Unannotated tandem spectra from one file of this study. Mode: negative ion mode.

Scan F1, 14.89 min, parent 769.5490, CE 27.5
```text
	305.2485 ... 100.00
	306.2517 ... 94.04
	255.2326 ... 85.06
	256.2364 ... 43.65
```

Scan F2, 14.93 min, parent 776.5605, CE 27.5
```text
	329.2477 ... 100.00
	253.2162 ... 49.73
```

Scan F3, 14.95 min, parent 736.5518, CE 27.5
```text
	227.2016 ... 100.00
	255.2328 ... 62.60
	303.2322 ... 24.58
```

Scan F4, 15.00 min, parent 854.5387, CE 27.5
```text
	255.2326 ... 100.00
	331.2639 ... 93.65
	305.2485 ... 37.57
	281.2483 ... 23.14
	279.2330 ... 12.32
	78.9589 ... 11.70
	224.0689 ... 8.58
	168.0431 ... 6.87
	283.2647 ... 5.15
	346.9752 ... 4.51
	673.5709 ... 4.48
```

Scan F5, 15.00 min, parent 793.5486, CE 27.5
```text
	284.2697 ... 100.00
	283.2672 ... 81.20
	285.2699 ... 45.95
	78.9592 ... 44.56
	328.2365 ... 27.76
	61.9881 ... 27.47
	329.2388 ... 24.04
	196.0378 ... 19.54
	303.2321 ... 18.97
```

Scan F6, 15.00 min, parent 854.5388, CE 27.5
```text
	255.2328 ... 100.00
	331.2638 ... 77.25
	305.2484 ... 50.44
	281.2484 ... 26.15
	279.2325 ... 17.88
	78.9590 ... 11.67
	283.2646 ... 8.29
	307.2636 ... 7.06
	284.2688 ... 6.77
	480.3094 ... 6.37
	168.0428 ... 5.66
	496.8780 ... 5.15
	287.2754 ... 5.14
	452.2387 ... 4.88
	303.2338 ... 4.78
	255.2082 ... 4.75
	224.0689 ... 4.64
	532.9175 ... 4.56
```

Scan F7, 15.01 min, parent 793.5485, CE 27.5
```text
	284.2706 ... 100.00
	285.2725 ... 70.61
	283.2661 ... 60.25
	78.9590 ... 51.32
	68.9311 ... 37.35
	332.2669 ... 34.94
	328.2354 ... 31.20
	327.2329 ... 31.01
	140.0117 ... 30.35
	281.2495 ... 30.05
	329.2398 ... 26.83
	331.2645 ... 26.05
	196.0384 ... 21.98
	284.2410 ... 20.25
	146.1641 ... 14.01
	61.9882 ... 13.54
	282.2518 ... 13.01
	332.4127 ... 13.00
	467.7877 ... 12.67
	283.2381 ... 12.63
	59.0136 ... 12.45
```

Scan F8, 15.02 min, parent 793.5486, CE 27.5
```text
	284.2701 ... 100.00
	283.2654 ... 86.08
	332.2668 ... 56.59
	331.2638 ... 49.61
	281.2489 ... 46.78
	285.2708 ... 43.80
	328.2358 ... 43.41
	78.9590 ... 41.53
	282.2513 ... 36.13
	329.2392 ... 32.10
	286.2749 ... 25.15
	140.0118 ... 20.39
	693.6826 ... 18.02
	284.2401 ... 17.58
	741.1874 ... 15.42
	283.2382 ... 15.33
	374.7880 ... 14.55
	425.0316 ... 14.49
	85.9927 ... 14.05
```

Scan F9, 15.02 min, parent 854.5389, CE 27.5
```text
	255.2327 ... 100.00
	331.2636 ... 80.57
	305.2485 ... 40.62
	281.2481 ... 30.18
	279.2325 ... 11.69
	78.9590 ... 11.44
	168.0441 ... 7.40
	283.2632 ... 6.40
	224.0695 ... 6.09
	61.9885 ... 4.78
	307.2638 ... 4.76
	196.0381 ... 4.55
```

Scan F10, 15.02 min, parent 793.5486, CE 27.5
```text
	284.2697 ... 100.00
	283.2662 ... 84.86
	285.2728 ... 75.24
	328.2354 ... 49.15
	78.9589 ... 36.57
	329.2387 ... 34.50
	140.0117 ... 33.28
	196.0372 ... 26.49
	284.2408 ... 23.46
	286.2733 ... 23.44
	327.2344 ... 16.60
	281.2503 ... 16.22
	430.1747 ... 14.22
	468.5371 ... 14.18
```

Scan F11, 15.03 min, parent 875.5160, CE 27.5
```text
	61.9883 ... 100.00
	283.2660 ... 36.67
	98.3353 ... 28.83
```

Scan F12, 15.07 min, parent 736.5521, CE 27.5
```text
	227.2016 ... 100.00
	255.2330 ... 64.94
	303.2326 ... 23.88
	98.3350 ... 19.68
```

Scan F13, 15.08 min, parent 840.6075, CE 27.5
```text
	303.2327 ... 100.00
	269.2481 ... 61.77
```

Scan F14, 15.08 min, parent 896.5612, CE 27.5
```text
	112.9856 ... 100.00
	98.3336 ... 7.89
```

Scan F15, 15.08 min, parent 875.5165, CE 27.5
```text
	61.9883 ... 100.00
	283.2646 ... 29.93
	98.3350 ... 26.15
```

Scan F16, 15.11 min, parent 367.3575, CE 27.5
```text
	367.3577 ... 100.00
	98.3352 ... 3.16
```

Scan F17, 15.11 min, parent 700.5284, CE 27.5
```text
	279.2326 ... 100.00
	98.3367 ... 11.36
```

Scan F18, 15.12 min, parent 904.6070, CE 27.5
```text
	309.2791 ... 100.00
```

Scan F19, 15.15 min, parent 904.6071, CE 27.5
```text
	309.2800 ... 100.00
	68.9267 ... 79.30
	98.3345 ... 58.50
```

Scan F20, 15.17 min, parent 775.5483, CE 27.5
```text
	78.9590 ... 100.00
	168.0433 ... 45.17
	715.5787 ... 12.06
	98.3354 ... 9.70
```

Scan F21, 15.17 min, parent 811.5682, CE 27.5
```text
	349.2762 ... 100.00
	281.2487 ... 97.02
	350.2780 ... 76.51
	282.2519 ... 65.53
```

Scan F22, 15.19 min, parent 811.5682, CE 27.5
```text
	303.2329 ... 100.00
	349.2740 ... 93.21
	350.2781 ... 89.06
	281.2484 ... 72.56
	282.2517 ... 53.66
```

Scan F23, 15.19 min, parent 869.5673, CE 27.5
```text
	112.9858 ... 100.00
	283.2643 ... 66.41
```

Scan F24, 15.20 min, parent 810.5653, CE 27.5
```text
	281.2485 ... 100.00
	349.2746 ... 62.16
	283.2637 ... 30.81
	152.9958 ... 20.81
	78.9590 ... 19.92
```

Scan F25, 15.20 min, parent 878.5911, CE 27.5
```text
	283.2668 ... 100.00
	327.2327 ... 65.38
	283.2412 ... 26.32
	78.9590 ... 19.51
	168.0430 ... 12.05
	229.1958 ... 10.75
	774.6295 ... 9.37
	473.1705 ... 8.85
	542.9264 ... 8.50
	391.8395 ... 8.20
	224.0703 ... 7.81
	654.6371 ... 4.73
	718.3894 ... 4.55
	203.2020 ... 4.28
	158.1685 ... 4.08
	84.0759 ... 3.86
```

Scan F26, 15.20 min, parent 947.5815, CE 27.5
```text
	112.9857 ... 100.00
	113.9889 ... 4.28
```

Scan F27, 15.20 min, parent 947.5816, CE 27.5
```text
	112.9857 ... 100.00
	113.9891 ... 4.14
```

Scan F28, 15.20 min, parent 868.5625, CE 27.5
```text
	283.2657 ... 100.00
```

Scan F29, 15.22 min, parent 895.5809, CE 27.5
```text
	112.9857 ... 100.00
	98.3362 ... 38.38
```

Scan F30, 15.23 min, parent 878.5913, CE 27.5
```text
	283.2666 ... 100.00
	327.2334 ... 34.96
	229.1954 ... 11.80
	283.2373 ... 11.04
	78.9590 ... 9.84
	818.5701 ... 9.58
	168.0437 ... 8.36
	522.2501 ... 7.68
	428.7019 ... 7.35
	341.1460 ... 7.32
	591.2460 ... 7.15
	237.1036 ... 6.87
	292.9734 ... 6.41
	508.3358 ... 5.89
	123.9585 ... 5.84
	165.8299 ... 5.53
	550.8932 ... 5.22
	751.3420 ... 4.99
	217.1713 ... 4.69
	196.1250 ... 4.58
	224.0690 ... 2.59
```
